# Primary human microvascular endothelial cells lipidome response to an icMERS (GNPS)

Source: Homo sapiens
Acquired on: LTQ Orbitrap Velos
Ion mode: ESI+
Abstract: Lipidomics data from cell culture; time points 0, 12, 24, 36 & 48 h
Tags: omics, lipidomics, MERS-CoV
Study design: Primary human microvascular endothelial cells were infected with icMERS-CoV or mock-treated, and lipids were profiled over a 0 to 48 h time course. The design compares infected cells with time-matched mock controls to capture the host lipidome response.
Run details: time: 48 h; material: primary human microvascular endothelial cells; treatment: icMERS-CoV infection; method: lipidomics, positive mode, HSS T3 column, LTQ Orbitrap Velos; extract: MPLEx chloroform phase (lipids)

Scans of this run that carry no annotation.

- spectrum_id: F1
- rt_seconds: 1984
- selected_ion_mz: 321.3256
m/e  Intensity
303.309  100
109.133  16
123.121  14
137.180  12
225.201  11
195.252  9
191.230  9
193.189  8
219.242  8
237.264  8
95.127  8
209.220  8
304.316  8
263.255  7
223.174  7
265.264  7
247.274  7
153.182  7
181.137  7
121.163  6
239.243  6
251.251  5
125.162  5
207.232  5
235.284  4
139.182  4
83.116  4
135.162  4

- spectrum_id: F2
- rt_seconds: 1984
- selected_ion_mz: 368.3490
m/e  Intensity
368.354  100
298.309  19
350.340  17
340.356  11
310.309  9
309.314  9
282.314  8
326.340  8
337.309  6
323.330  4
109.101  2
95.085  2
102.091  2
111.116  2
270.315  2
97.101  2
123.116  2
106.086  1
311.293  1
256.299  1
137.132  1
151.147  1
125.132  1
301.287  1
322.337  1
322.318  1
312.166  1
124.120  1

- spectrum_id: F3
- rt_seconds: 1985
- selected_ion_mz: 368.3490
m/e  Intensity
350.358  100
340.300  48
298.300  25
337.369  24
326.280  10
351.286  10
332.412  8
312.271  7
243.096  6
311.358  4
256.276  4
308.299  3
284.318  3
149.001  3
313.240  3
323.395  3
294.320  3
341.306  2
299.312  2
97.132  2
292.235  2
181.207  2
166.201  2
336.087  2
137.158  1
327.009  1
239.136  1
200.185  1

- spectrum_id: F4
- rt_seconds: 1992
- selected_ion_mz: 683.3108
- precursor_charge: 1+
m/e  Intensity
227.200  100
255.231  87
668.507  13
199.168  11
283.261  9
228.203  7
623.512  6
133.085  5
200.172  5
155.069  5
529.382  5
95.085  5
551.453  5
109.101  5
331.041  4
656.177  4
97.100  4
311.877  4
542.831  4
174.184  4
190.875  4
367.834  4
246.097  4
104.879  3
161.882  3
154.851  3

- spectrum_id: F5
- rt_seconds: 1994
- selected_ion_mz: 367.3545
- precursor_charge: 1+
m/e  Intensity
367.353  100
123.116  67
109.101  57
95.085  52
97.101  48
111.116  41
137.132  40
311.162  27
151.147  24
149.132  22
121.101  21
349.346  21
125.132  20
135.116  19
322.309  17
165.163  17
339.232  16
111.080  16
99.080  15
163.148  15
129.090  15
309.314  14
139.111  14
177.163  12
205.195  10
191.178  10
255.100  10
291.303  9

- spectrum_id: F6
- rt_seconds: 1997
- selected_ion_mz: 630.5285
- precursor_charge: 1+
m/e  Intensity
518.429  100
519.402  21
476.413  12
475.404  7
613.496  5
612.556  4
517.540  4
477.470  3
615.502  3
363.340  3
364.319  2
572.225  2
270.265  1
502.661  1
544.601  1
501.437  1
585.217  1
558.689  1
432.356  1

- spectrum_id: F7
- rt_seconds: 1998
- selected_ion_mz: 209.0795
m/e  Intensity
191.053  100
149.004  100
167.199  45
151.185  5
163.179  3
100.111  2
181.137  2
109.100  1
97.123  1
137.165  1
165.184  1
123.118  1

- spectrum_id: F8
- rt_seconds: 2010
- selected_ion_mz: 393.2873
m/e  Intensity
375.339  100
335.343  60
376.253  56
281.140  44
148.980  35
149.999  30
280.149  28
151.039  27
109.068  16
113.067  16
357.325  12
351.410  10
165.135  10
71.095  9
337.377  8
263.114  8
114.088  8
166.984  7
279.210  6
193.212  6
168.044  6
169.075  5
137.169  5
261.062  5
262.128  5
347.315  5
291.283  4
253.256  4

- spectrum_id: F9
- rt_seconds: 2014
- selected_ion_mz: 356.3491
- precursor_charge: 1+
m/e  Intensity
338.341  100
282.279  13
310.345  13
339.325  9
326.341  9
184.206  8
314.341  7
328.356  7
212.236  6
296.330  6
282.315  6
295.298  5
270.314  5
284.330  4
97.101  4
95.085  3
111.117  3
296.297  2
104.033  2
286.009  2
109.100  2
198.185  2
254.245  2
271.321  2
220.756  1
133.876  1
209.147  1
200.197  1

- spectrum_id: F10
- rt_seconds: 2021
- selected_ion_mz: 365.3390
m/e  Intensity
123.116  100
109.101  97
365.343  96
137.132  76
113.059  75
95.085  59
151.147  56
111.116  45
155.106  40
137.095  39
97.100  38
347.330  36
165.163  32
123.080  31
127.075  27
151.111  26
121.100  24
165.127  22
149.132  21
135.116  21
179.142  21
183.137  19
125.132  19
163.147  19
323.330  18
169.122  18
307.298  16
141.090  16

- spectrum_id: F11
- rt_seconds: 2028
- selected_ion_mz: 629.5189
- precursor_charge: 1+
m/e  Intensity
629.520  100
517.395  42
431.335  22
543.459  8
475.397  7
461.333  3
487.397  3
363.272  2
614.497  2
557.474  1
500.405  1
364.281  1
444.343  1
555.459  1
556.468  1
388.280  1
140.106  1

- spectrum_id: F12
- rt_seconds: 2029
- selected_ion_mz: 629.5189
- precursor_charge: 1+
m/e  Intensity
517.405  100
431.369  19
543.484  15
487.436  8
518.411  6
461.318  5
475.432  3
364.303  3
612.470  3
599.548  2
611.542  2
476.421  2
500.443  1
614.553  1
573.480  1
556.541  1

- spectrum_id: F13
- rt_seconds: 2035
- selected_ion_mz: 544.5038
m/e  Intensity
432.431  100
405.405  43
433.491  15
488.349  14
489.336  10
526.478  7
527.486  7
406.430  6
140.092  6
293.276  4
501.602  2
487.533  2
509.516  2
476.355  1
439.491  1
508.554  1
419.431  1
457.444  1

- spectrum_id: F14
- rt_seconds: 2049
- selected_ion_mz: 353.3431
m/e  Intensity
335.318  100
317.310  50
336.296  27
191.148  25
149.198  24
123.159  18
109.099  14
167.118  12
111.092  11
125.082  10
97.127  10
233.290  8
83.112  7
277.340  7
137.135  7
165.147  6
139.177  6
177.213  5
297.335  5
295.247  5
205.220  5
85.115  5
207.182  4
153.143  4
279.230  3
221.116  3
143.081  3
269.321  3

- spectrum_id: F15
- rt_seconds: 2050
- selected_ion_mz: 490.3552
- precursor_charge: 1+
m/e  Intensity
473.353  100
329.123  15
455.346  11
151.177  7
471.782  5
378.256  4
445.287  3
434.456  3
454.443  3
433.460  2
347.231  1
427.351  1
121.127  1
416.358  1
430.511  1

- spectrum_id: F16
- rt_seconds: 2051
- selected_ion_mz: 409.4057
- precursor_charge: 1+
m/e  Intensity
391.332  100
353.274  33
123.045  25
373.377  21
151.140  15
165.179  11
137.093  11
193.132  11
109.087  10
392.263  10
111.068  7
125.133  7
349.335  6
97.074  6
139.108  5
207.138  5
265.230  5
205.260  5
363.449  4
351.425  4
191.215  4
293.271  4
235.218  3
233.252  3
247.191  3
297.098  3
321.287  3
295.198  3

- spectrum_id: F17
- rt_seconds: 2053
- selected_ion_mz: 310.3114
m/e  Intensity
310.314  100
240.258  28
254.241  26
226.211  24
212.208  22
198.191  15
292.238  11
170.082  7
293.344  7
268.223  5
156.157  4
275.254  4
125.143  3
95.114  2
111.125  2
251.237  2
128.128  1
151.189  1
165.211  1
139.137  1
266.185  1
255.033  1
135.068  1
194.172  1
267.191  1
110.130  1
274.301  1
252.146  1

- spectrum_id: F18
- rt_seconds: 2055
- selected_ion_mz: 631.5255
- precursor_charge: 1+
m/e  Intensity
631.528  100
518.399  15
519.402  14
432.338  6
476.402  6
433.341  4
477.405  3
545.466  3
431.334  3
544.463  3
517.396  2
475.398  2
558.477  1
488.403  1
616.507  1
364.277  1
615.504  1
462.334  1
363.272  1
489.402  1
501.407  1
557.468  1
140.106  1

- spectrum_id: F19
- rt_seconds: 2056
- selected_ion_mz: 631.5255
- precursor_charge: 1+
m/e  Intensity
518.455  100
519.378  71
517.480  19
432.345  15
544.508  11
545.475  9
433.355  8
476.437  7
431.367  6
488.443  6
475.444  4
489.453  3
462.375  3
477.430  3
364.283  3
365.318  2
543.508  2
463.366  2
487.400  2
501.403  2
363.360  2
461.430  2
601.538  2
615.570  1
558.518  1
616.544  1
600.535  1
502.480  1

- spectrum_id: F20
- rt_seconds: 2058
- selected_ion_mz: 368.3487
m/e  Intensity
368.353  100
350.340  55
298.309  18
340.356  9
282.314  8
310.309  6
326.341  5
323.329  5
112.075  4
270.314  2
109.101  2
294.277  1
123.117  1
97.100  1
95.085  1
111.116  1
322.345  1
137.132  1
311.293  1
106.085  1
353.210  1

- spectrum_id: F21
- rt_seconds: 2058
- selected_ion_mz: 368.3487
m/e  Intensity
350.350  100
340.320  20
298.305  10
310.364  7
351.178  5
332.361  4
326.299  4
312.237  2
270.294  2
337.391  2
323.386  2
324.398  1
311.354  1

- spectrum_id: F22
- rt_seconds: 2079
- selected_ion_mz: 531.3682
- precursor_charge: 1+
m/e  Intensity
475.280  100
513.344  45
419.296  7
486.451  6
457.390  4
514.333  4
473.425  4
489.496  3
485.506  3
495.472  3
418.420  2
325.235  2
471.474  2
417.444  1
405.331  1
459.359  1
455.488  1
433.504  1
393.269  1

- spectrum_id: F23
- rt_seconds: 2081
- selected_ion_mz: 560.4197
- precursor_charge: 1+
m/e  Intensity
473.397  100
542.558  89
543.402  86
504.437  42
515.439  25
541.787  18
476.355  17
525.392  14
503.478  12
502.525  10
250.075  10
497.519  9
483.480  9
448.430  9
474.681  9
496.818  8
417.322  7
399.342  6
552.026  6
528.609  6
514.740  6
447.673  5
475.566  5
500.460  5
501.491  5
251.153  5
524.265  5
223.206  5

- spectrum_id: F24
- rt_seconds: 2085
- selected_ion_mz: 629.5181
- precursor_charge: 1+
m/e  Intensity
629.521  100
517.396  47
431.336  26
518.398  10
543.460  9
475.398  9
432.339  4
487.398  4
461.334  4
363.273  3
544.463  2
614.498  2
476.402  2
557.475  1
364.280  1
500.405  1
556.468  1
444.344  1
388.281  1
555.462  1
140.107  1
488.401  1
615.502  1
573.459  1
98.096  1
390.297  1
362.266  1
462.337  1

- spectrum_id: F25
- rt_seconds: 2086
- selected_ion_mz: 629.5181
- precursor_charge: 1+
m/e  Intensity
517.389  100
431.390  22
543.471  15
487.423  8
461.368  5
364.387  4
475.463  3
599.552  2
518.245  2
573.569  1
500.443  1
614.432  1

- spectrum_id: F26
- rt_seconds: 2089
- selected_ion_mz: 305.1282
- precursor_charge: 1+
m/e  Intensity
249.089  100
287.271  4
250.061  1
123.143  1

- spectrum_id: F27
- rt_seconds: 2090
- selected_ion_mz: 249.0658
m/e  Intensity
249.062  100
231.127  26
165.145  7
149.072  5
151.192  4
191.184  4
175.167  3
221.240  3
207.227  3
95.131  3
193.207  3
137.163  2
213.023  2
189.217  2
231.793  1
161.176  1
171.084  1
212.189  1
113.055  1
139.140  1
118.876  1
118.081  1
172.968  1

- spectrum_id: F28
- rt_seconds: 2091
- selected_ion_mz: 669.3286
m/e  Intensity
652.374  100
651.601  46
295.325  36
610.437  30
613.270  17
650.769  14
340.088  12
277.343  11
609.523  8
358.236  7
611.481  7
653.018  7
255.321  6
594.480  6
497.162  5
637.525  5
593.578  5
595.797  5
654.411  4
299.279  4
484.210  4
557.420  4
385.281  4
294.039  4
357.290  4
660.766  4
481.249  4
495.007  3

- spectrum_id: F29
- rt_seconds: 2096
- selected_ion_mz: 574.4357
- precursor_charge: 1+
m/e  Intensity
556.445  100
529.417  55
557.423  45
517.625  29
518.490  24
516.516  22
555.489  21
515.503  20
519.258  18
539.375  15
227.259  12
473.381  11
511.333  11
538.540  11
462.281  10
255.296  10
528.628  10
461.374  10
565.392  9
542.573  9
309.321  8
256.250  8
566.059  7
475.493  7
504.522  7
284.698  7
310.355  6
459.354  6

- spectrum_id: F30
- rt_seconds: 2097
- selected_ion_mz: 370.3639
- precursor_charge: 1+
m/e  Intensity
352.378  100
335.325  9
353.307  7
314.215  6
334.314  6
323.275  4
324.309  3
340.413  3
167.160  2
325.347  2
123.085  2
97.109  2
310.352  1
109.068  1
328.374  1
316.343  1
